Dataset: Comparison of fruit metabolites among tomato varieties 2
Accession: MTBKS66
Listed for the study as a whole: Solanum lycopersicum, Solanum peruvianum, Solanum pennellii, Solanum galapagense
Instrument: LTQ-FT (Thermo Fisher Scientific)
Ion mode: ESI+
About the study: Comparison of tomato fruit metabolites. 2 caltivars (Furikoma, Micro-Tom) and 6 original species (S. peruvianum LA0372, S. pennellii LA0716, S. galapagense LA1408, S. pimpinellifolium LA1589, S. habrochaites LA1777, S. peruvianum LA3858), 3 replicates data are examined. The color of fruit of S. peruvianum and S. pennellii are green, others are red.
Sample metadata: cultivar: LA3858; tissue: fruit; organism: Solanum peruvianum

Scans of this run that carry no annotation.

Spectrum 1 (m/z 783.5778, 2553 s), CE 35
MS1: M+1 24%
348.1835 7
378.4343 12
439.8530 9
443.1464 11
502.4797 100
503.5294 36
505.4797 7
520.5103 68
521.4129 19
599.2858 4
600.5237 5
694.2842 18
740.3414 7
751.9235 34
757.3120 14

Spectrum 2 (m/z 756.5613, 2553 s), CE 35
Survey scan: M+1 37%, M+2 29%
464.9158 8
476.0431 11
478.3994 56
496.4522 74
500.4938 100
502.3949 24
520.4018 32
533.3553 12
571.4437 9
599.9959 7
601.4311 14
614.3970 12
615.3950 86
632.3417 12
678.2012 8
709.7363 7
710.7833 7
737.5414 7

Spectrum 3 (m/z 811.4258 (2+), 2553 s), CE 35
666.3410 18
680.4238 63
722.9524 13
736.8020 100
737.4738 33
788.2775 23
788.9489 10
793.6115 10
1066.4977 9
1164.5431 10
1165.5325 19
1166.5247 8
1221.4889 4
1222.5182 9

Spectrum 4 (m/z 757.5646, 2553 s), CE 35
291.3179 22
456.7643 24
465.4470 100
477.4017 34
478.5161 78
479.3865 28
481.4335 29
496.3989 34
497.3657 62
501.5458 71
533.2104 55
616.5316 45
628.0718 47
632.2431 21
650.2958 70
695.4238 35
721.4022 37
739.4078 94

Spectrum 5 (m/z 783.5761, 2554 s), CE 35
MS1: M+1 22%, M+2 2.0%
488.7625 8
502.5176 100
503.5513 53
520.4171 31
521.4206 45
600.3088 7
698.3693 30
761.9130 8

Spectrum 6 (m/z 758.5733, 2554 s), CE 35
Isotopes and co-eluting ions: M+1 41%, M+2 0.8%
419.4843 13
478.4508 30
496.3260 100
502.4200 92
520.2640 27
534.3998 7
573.4174 18
575.3924 20
616.4683 9
617.7346 8
625.9047 8
733.2748 11

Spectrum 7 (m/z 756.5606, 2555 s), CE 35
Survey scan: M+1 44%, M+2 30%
419.1635 16
465.3467 18
473.4323 44
476.1478 14
494.2216 37
496.2885 59
500.2794 38
502.8708 49
518.2682 28
520.3418 16
533.2562 54
607.5896 14
614.6111 74
615.4424 100
627.1788 36
671.0121 22
710.3173 16
738.1028 15

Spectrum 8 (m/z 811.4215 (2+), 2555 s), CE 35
666.4730 12
679.9019 14
680.5292 41
681.4681 5
722.9973 19
728.0569 7
736.8239 100
737.4650 36
788.3655 14
789.0505 9
793.6799 10
995.5136 5
1066.4866 8
1164.4832 8
1165.5222 16
1166.4645 6
1222.5009 6

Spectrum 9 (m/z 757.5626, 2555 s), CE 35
338.2959 16
465.0654 100
466.2405 38
477.2986 53
478.3109 25
484.1892 13
496.2859 16
497.5563 24
500.4532 50
503.4268 13
533.3800 46
534.2894 19
636.3065 50
650.6524 15
668.4224 27
677.3869 21
711.8915 40
739.2903 57

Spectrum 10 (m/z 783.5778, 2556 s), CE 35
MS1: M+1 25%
442.9000 20
485.3643 7
502.2447 100
503.1707 56
520.3972 56
521.4323 72
599.6134 9
600.5881 16
652.4020 5
723.2538 29
764.8340 16

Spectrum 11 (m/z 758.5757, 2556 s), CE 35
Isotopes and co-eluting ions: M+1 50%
464.7974 4
465.4498 6
478.4040 73
496.2018 100
502.4006 65
520.4802 8
534.5106 33
573.4047 16
575.5064 9
618.0185 6
646.0798 5
659.4471 6

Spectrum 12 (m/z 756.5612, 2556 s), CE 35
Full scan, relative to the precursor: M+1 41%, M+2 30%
422.5063 34
465.2243 9
475.0198 19
477.0104 7
478.2549 100
496.2081 39
500.4235 94
502.1002 21
518.3221 5
520.2108 8
536.9550 66
614.9080 12
615.5153 18
728.5292 12

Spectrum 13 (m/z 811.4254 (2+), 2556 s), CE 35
666.1297 10
667.0930 5
680.2366 46
681.0146 16
722.7979 9
723.5538 5
728.4604 5
736.7617 100
737.5777 36
788.5396 19
793.6005 8
802.1807 4
1066.4648 8
1164.4852 8
1165.4982 15
1166.4899 6
1222.5331 10

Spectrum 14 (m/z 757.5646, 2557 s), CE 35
292.0170 20
465.4097 52
477.7058 37
478.3693 46
496.4135 80
497.5161 48
500.3541 100
501.4569 58
502.4709 67
503.3537 17
507.2451 32
520.4532 45
531.3785 27
533.2690 65
547.1347 24
616.2135 27
646.3777 18
739.4847 72

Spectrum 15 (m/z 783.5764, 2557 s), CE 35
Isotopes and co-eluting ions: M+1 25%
478.5010 5
502.3723 100
503.5290 75
504.6021 5
520.4561 16
521.5060 38
599.3715 6
600.3066 45
642.6519 64
667.3998 22
737.2650 17

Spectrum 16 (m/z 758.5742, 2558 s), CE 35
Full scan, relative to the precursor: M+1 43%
421.7132 13
445.2245 29
477.3600 16
478.4636 9
496.1637 100
502.1965 45
520.1558 10
574.9725 11
599.3587 13
617.5884 33
698.7775 11
739.3821 26
741.3730 8

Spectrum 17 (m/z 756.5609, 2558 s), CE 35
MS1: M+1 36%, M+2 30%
412.3220 27
478.3597 72
496.3725 100
500.2994 85
502.5446 46
518.2190 21
532.1511 24
534.2750 12
569.8892 35
573.1973 48
580.0834 22
592.1970 20
601.4005 78
614.6981 14
615.5407 82
643.4902 22
737.4055 20
739.3651 17

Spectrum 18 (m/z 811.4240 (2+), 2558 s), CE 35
666.4333 13
680.3765 63
722.8183 12
728.0401 5
736.7670 100
737.4672 29
788.3685 14
789.1384 10
793.2516 4
793.9614 11
1066.4604 7
1164.6189 9
1165.5306 15
1166.4651 7
1222.5160 6

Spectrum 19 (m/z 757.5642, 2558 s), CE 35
379.3065 10
465.3892 29
476.4557 23
494.2734 10
496.2394 28
497.3264 61
500.3878 22
501.5353 100
520.6142 8
539.3161 8
558.0396 8
615.2377 19
620.0404 11
636.8322 9
668.2535 22
729.5143 31
730.9731 9
739.3723 25

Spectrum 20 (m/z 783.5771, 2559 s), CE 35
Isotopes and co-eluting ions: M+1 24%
408.2654 5
451.7375 18
502.3898 39
503.3032 100
505.3386 5
520.5137 50
521.6102 30
599.5496 9
600.6931 31
655.3450 7
733.4993 15

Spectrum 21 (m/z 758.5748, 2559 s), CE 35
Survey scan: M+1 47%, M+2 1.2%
281.0835 5
419.3071 13
453.3907 7
478.3506 59
494.9755 5
496.3923 61
500.1893 13
502.4233 100
520.4169 46
534.5063 12
543.2234 26
573.2847 40
598.4908 21
599.1965 14
617.2276 51
638.3364 10
669.2559 10
741.0158 12

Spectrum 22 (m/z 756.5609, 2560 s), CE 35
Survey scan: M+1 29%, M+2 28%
465.3545 8
476.4166 39
493.7742 12
496.4481 66
500.2808 80
502.2325 25
520.6450 8
573.0417 15
573.6982 12
613.5231 5
614.5075 42
615.4113 100
624.0298 5
721.1288 18
737.5374 9

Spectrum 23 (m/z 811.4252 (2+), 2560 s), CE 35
666.2031 12
680.2556 37
680.9262 10
722.8179 9
736.9510 100
737.9597 5
788.5387 15
793.1799 4
793.9431 7
1065.5920 4
1066.4648 5
1164.5092 7
1165.6064 12
1222.5793 6

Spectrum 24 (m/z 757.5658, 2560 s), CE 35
316.9573 39
458.3303 31
465.3257 58
476.1954 45
478.2242 34
497.0841 90
500.4205 100
502.4692 88
551.3870 26
618.1393 32
659.6260 38
668.1561 29
721.3372 50
735.4831 46
736.1524 37
738.4968 37
739.3448 28
740.6004 28

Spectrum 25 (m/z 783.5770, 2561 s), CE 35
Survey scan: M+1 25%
502.5025 100
503.4109 87
504.4080 6
520.4199 37
521.3966 25
599.7602 5
643.5615 13
644.4487 18
723.7739 4
726.0151 10

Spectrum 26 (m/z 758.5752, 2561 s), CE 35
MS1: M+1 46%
281.1104 19
317.1069 22
461.3937 38
478.4903 43
496.2969 100
498.2720 13
500.0934 16
502.4464 48
520.4848 11
573.5583 64
575.4495 61
593.4909 18
617.2293 19
660.3151 10
713.3545 33

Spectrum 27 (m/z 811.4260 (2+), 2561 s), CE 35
666.3587 12
680.2563 40
680.9784 10
722.9549 9
728.1730 6
736.3143 10
737.0425 100
788.5120 20
793.5558 9
1066.3578 5
1164.6631 8
1165.5576 15
1222.5856 6

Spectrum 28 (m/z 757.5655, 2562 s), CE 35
352.6972 14
457.4952 32
477.5368 18
479.5558 19
493.0434 12
495.3806 18
496.1397 55
497.5917 11
500.7946 68
501.5059 53
502.4324 100
503.3534 9
521.3362 29
533.4025 14
609.2864 13
611.6920 13
668.4521 38
711.6395 21

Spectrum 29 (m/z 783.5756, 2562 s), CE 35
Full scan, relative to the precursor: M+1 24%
502.4243 100
503.4662 27
505.5997 6
520.7472 62
521.3729 23
600.2988 5
654.8342 33
671.0831 6
685.3801 9
765.1288 14

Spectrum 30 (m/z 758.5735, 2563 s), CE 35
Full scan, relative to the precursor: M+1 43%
420.3525 12
455.3057 4
496.3699 38
502.3579 100
575.4984 28
617.5757 21
635.8155 12
735.7076 5
739.4795 8

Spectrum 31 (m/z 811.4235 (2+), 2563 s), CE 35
666.4791 11
680.2890 41
681.0609 10
722.8696 10
728.0550 5
736.9611 100
788.4928 20
793.4902 6
794.1220 5
1066.4324 6
1164.6389 7
1165.5435 13
1166.5315 5
1222.5132 7

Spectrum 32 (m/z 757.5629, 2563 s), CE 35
326.0146 13
464.0064 23
478.5142 63
479.2938 64
495.4055 23
496.2514 100
500.4255 77
501.4321 75
502.4174 16
520.4705 23
522.3695 17
533.3790 13
615.5720 17
616.9220 46
641.6055 31
659.6002 17
711.5212 22
737.5419 19

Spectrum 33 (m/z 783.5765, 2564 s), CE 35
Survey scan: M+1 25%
433.3949 8
502.5670 94
503.5637 26
505.1009 22
520.4148 100
521.4501 52
598.6635 5
600.5844 9
765.5413 12

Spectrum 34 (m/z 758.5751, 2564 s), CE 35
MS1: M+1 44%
281.1014 11
313.3095 24
478.3564 83
496.3586 100
502.5314 69
518.4040 37
573.3256 41
575.5460 17
584.4202 11
617.6045 12
714.3437 35
733.3764 32

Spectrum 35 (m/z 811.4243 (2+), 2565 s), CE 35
666.2017 12
680.3705 53
723.1252 11
728.0737 6
736.9268 100
737.8819 4
788.4808 19
793.6039 8
1066.4680 8
1164.5027 6
1165.5452 18
1222.5909 7

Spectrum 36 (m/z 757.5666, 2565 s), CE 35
278.1047 14
303.2432 12
319.2377 13
417.2498 17
475.8128 26
478.3347 100
479.4437 28
482.2800 11
497.3426 30
500.5179 36
501.8021 57
521.3466 22
595.4861 15
620.3383 22
623.3575 18
628.6268 51
686.9672 24
739.4372 31

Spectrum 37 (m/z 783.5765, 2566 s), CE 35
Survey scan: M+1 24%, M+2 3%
475.3146 12
476.7490 5
502.2012 50
503.4365 39
520.0795 23
521.3480 100
600.6283 7
642.4081 15
715.0693 20
750.9304 19

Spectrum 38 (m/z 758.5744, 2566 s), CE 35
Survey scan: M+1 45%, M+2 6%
281.0211 7
422.6672 13
478.4212 39
480.2734 7
496.0509 72
496.7416 35
500.4039 13
502.5352 100
520.5089 9
573.4951 16
575.0240 31
635.0678 20
640.7977 36

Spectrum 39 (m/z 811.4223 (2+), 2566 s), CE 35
666.2560 15
667.0336 7
679.8554 8
680.5483 64
722.8249 11
736.7899 100
737.5950 37
788.4879 25
793.3397 5
794.1309 8
995.4829 5
1065.3789 5
1066.4025 8
1164.5023 10
1165.5181 22
1166.5474 5
1222.5372 8

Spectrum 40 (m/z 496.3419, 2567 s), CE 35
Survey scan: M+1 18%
184.0884 39
478.3568 100

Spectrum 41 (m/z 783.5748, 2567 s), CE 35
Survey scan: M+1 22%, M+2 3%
303.2347 9
502.2946 85
503.4625 100
520.4552 8
521.4136 59
599.2134 8
599.9293 4

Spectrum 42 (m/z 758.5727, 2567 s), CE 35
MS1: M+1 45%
422.0971 4
455.1979 4
478.3583 53
496.3073 100
498.4820 9
502.3973 65
573.8083 6
589.3381 6
616.4471 8
620.7210 11
701.0220 7
741.4307 15

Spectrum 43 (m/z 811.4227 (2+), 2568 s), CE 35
666.1926 10
680.3159 41
681.0565 10
723.0273 10
728.0466 6
736.9269 100
737.9812 6
788.4782 16
793.6783 7
1066.4554 6
1164.5778 8
1165.5735 14
1166.6062 5
1222.4995 8

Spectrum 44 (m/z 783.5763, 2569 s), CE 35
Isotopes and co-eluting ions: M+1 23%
310.2352 18
502.3091 100
503.2108 52
503.9014 7
520.4192 49
521.4589 45
600.5336 4

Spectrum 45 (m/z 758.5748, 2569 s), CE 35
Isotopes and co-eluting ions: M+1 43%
348.3265 7
419.4608 9
461.5265 9
478.4298 99
496.4617 43
497.5380 14
502.4504 100
520.2926 19
542.2205 14
574.9928 17
616.4996 7
617.7549 10
689.4229 7
708.4362 9
727.2881 11
741.6537 16

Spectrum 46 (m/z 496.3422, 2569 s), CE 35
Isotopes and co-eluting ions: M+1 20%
184.1483 42
478.3042 100

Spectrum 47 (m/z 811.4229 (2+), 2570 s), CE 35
666.3900 12
680.0026 16
680.6304 40
722.8536 12
723.5071 4
728.1400 6
736.9224 100
788.3585 12
789.0007 9
793.9958 6
1066.4089 5
1164.5598 6
1165.4941 18
1166.5613 4
1222.5444 6

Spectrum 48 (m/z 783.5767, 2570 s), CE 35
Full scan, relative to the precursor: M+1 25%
320.7545 5
500.6018 5
502.3436 100
503.4683 97
520.4621 54
521.4131 63
600.5222 13
619.4223 5
648.7694 14

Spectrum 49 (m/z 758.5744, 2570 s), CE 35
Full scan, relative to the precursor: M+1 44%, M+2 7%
287.2269 5
419.3741 31
478.2352 12
496.1896 57
502.5278 100
520.2120 5
573.6917 14
611.4771 5
676.4987 16

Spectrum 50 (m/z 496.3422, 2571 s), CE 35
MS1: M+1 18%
184.0461 34
478.3628 100

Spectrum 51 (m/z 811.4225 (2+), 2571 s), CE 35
666.4783 17
679.9586 17
680.6111 34
681.4090 5
722.9237 12
736.9196 100
737.8699 4
788.5272 20
793.5391 6
794.4191 4
1066.4595 7
1164.5586 8
1165.5298 14
1166.5417 6
1222.5641 7

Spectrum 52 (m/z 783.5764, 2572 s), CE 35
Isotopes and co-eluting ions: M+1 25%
339.0566 13
502.5472 88
503.5548 19
504.2458 6
520.3412 100
521.2142 59
600.4460 13
619.9495 12
642.4922 13
727.4138 18

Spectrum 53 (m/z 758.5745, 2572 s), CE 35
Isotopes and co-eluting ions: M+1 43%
376.2155 17
478.2103 21
496.4599 59
502.3453 100
525.2837 38
574.7927 7
575.5312 37
616.2762 16
617.4527 5
731.0244 5

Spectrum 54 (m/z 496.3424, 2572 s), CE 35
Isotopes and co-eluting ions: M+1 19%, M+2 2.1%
184.0923 39
478.3328 100

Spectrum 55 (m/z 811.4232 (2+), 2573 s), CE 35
666.2433 14
666.9363 5
680.2316 54
681.0508 17
722.9684 21
728.0905 6
736.7369 100
737.4812 35
788.5308 26
793.6705 8
1066.4490 7
1164.5137 8
1165.4979 19
1166.5555 8
1222.5298 8

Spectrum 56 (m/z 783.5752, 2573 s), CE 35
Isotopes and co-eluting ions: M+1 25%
502.2990 69
503.3785 37
520.2815 100
521.3019 47
554.0059 22
642.3655 14
655.8531 9
723.0493 9

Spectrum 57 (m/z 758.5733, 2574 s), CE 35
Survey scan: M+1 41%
263.2050 20
341.1185 15
478.2306 48
478.9334 52
490.3291 12
496.4656 100
502.4247 70
520.2305 24
573.5157 20
575.4959 11
598.3978 20
613.3908 18
692.2309 10
733.3210 18
739.9789 19

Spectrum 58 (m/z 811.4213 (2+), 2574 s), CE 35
666.2941 12
680.2701 57
680.9598 21
722.7322 13
723.4343 5
728.1221 5
736.7352 100
737.4685 34
788.4033 21
793.3544 5
794.1487 7
802.0989 5
1065.6006 4
1066.4739 7
1164.4595 8
1165.4957 19
1166.5229 5
1222.4722 8

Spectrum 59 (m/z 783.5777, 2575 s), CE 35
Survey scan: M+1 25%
502.4543 53
503.2870 55
520.6017 100
521.7542 4
568.6907 14
574.1589 7

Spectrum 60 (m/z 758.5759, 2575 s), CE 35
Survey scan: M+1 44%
269.1616 7
397.2865 6
444.2574 9
453.3403 6
460.8181 9
478.4388 62
480.5020 4
496.4642 24
502.4124 100
520.3245 9
574.0837 7
575.0115 10
617.6133 8
699.1467 10
723.0930 4
740.1467 35
